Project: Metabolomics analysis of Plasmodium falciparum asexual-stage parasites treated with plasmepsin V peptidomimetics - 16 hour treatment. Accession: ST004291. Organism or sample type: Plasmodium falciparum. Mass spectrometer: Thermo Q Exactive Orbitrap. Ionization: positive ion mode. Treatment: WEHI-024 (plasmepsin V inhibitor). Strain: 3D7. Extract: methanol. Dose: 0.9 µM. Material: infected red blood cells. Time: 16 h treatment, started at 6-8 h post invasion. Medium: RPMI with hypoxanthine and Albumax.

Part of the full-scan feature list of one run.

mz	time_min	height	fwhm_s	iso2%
612.555	3.72	1.6e6	9	9
638.570	3.72	1.4e6	8	-
950.799	3.72	9.1e5	15	-
634.539	3.72	7.0e5	7	-
610.539	3.72	6.0e5	7	-
662.568	3.72	4.7e5	9	-
632.523	3.72	3.2e5	5	-
648.627	3.73	3.0e6	11	19
646.612	3.73	1.3e6	10	-
680.475	3.73	7.4e5	8	-
630.616	3.73	4.6e5	6	-
538.519	3.75	4.2e5	12	-
933.775	3.75	4.0e5	10	-
670.610	3.75	3.2e5	7	-
776.553	3.76	8.5e5	25	-
778.575	3.76	8.1e5	22	-
951.802	3.76	6.5e5	11	-
796.616	3.76	4.9e5	27	-
810.598	3.78	9.6e6	20	-
809.585	3.78	3.0e6	21	-
813.615	3.78	1.3e6	19	-
835.601	3.78	1.3e6	14	-
804.548	3.78	1.1e6	31	-
764.520	3.78	1.1e6	22	-
838.626	3.78	5.0e5	16	-
828.549	3.78	4.8e5	7	-
663.452	3.78	4.6e5	11	-
770.561	3.78	3.8e5	20	-
620.596	3.78	3.7e5	11	-
89.618	3.78	3.4e5	5	-
806.567	3.79	5.8e6	21	-
750.540	3.79	1.3e6	22	-
794.603	3.79	8.0e5	21	-
767.534	3.79	7.4e5	21	-
87.063	3.79	5.9e5	6	-
833.584	3.79	4.8e5	15	-
752.557	3.81	2.3e6	24	18
775.601	3.81	6.4e5	25	-
87.624	3.81	5.6e5	7	-
748.523	3.81	4.4e5	16	-
769.597	3.81	3.6e5	7	-
745.598	3.81	3.4e5	15	-
786.597	3.82	1.8e7	26	-
808.581	3.82	6.2e6	20	-
834.598	3.82	2.1e6	17	-
768.545	3.82	1.2e6	28	-
724.525	3.82	1.0e6	24	-
87.400	3.82	9.3e5	24	-
87.176	3.82	8.5e5	24	-
837.615	3.82	7.1e5	16	-
90.066	3.82	4.9e5	11	-
87.511	3.82	4.8e5	16	-
830.565	3.82	4.5e5	10	-
89.618	3.82	3.0e5	6	-
782.566	3.84	2.1e7	27	-
784.581	3.84	1.6e7	26	-
788.612	3.84	1.1e7	27	13
734.567	3.84	8.2e6	31	-
780.546	3.84	3.9e6	32	-
718.534	3.84	2.1e6	31	27
86.952	3.84	1.2e6	22	-
757.555	3.84	1.1e6	29	-
772.576	3.84	1.0e6	19	-
832.581	3.84	8.7e5	12	-
742.531	3.84	8.5e5	22	-
751.544	3.84	6.1e5	21	-
738.502	3.84	5.0e5	24	-
89.842	3.84	3.0e5	7	-
760.582	3.85	4.7e7	28	14
768.593	3.85	8.0e5	14	-
744.549	3.85	8.0e5	32	-
746.611	3.85	4.9e5	21	-
87.287	3.85	4.2e5	12	-
758.567	3.87	3.7e7	27	-
740.519	3.87	2.2e6	30	-
836.610	3.87	1.2e6	18	-
716.517	3.87	8.5e5	27	-
814.622	3.87	5.6e5	19	-
707.540	3.87	4.5e5	6	-
798.602	3.87	3.4e5	7	-
781.550	3.88	2.0e6	33	-
766.528	3.88	1.4e6	24	-
774.596	3.88	1.2e6	25	-
728.559	3.88	4.0e5	34	-
824.648	3.88	3.3e5	8	-
756.550	3.90	2.5e6	27	-
736.575	3.90	9.0e5	25	-
795.606	3.90	3.8e5	5	-
739.507	3.90	3.0e5	9	-
732.551	3.91	3.2e6	28	-
706.535	3.91	9.5e5	25	-
770.607	3.91	3.6e5	9	-
822.554	3.91	3.5e5	17	-
763.596	3.93	1.8e6	28	-
746.565	3.93	1.3e6	30	-
680.984	3.93	4.0e5	13	-
90.066	3.93	3.6e5	4	-
791.626	3.93	3.1e5	16	-
735.571	3.96	3.7e6	30	-
676.424	3.96	5.6e5	19	-
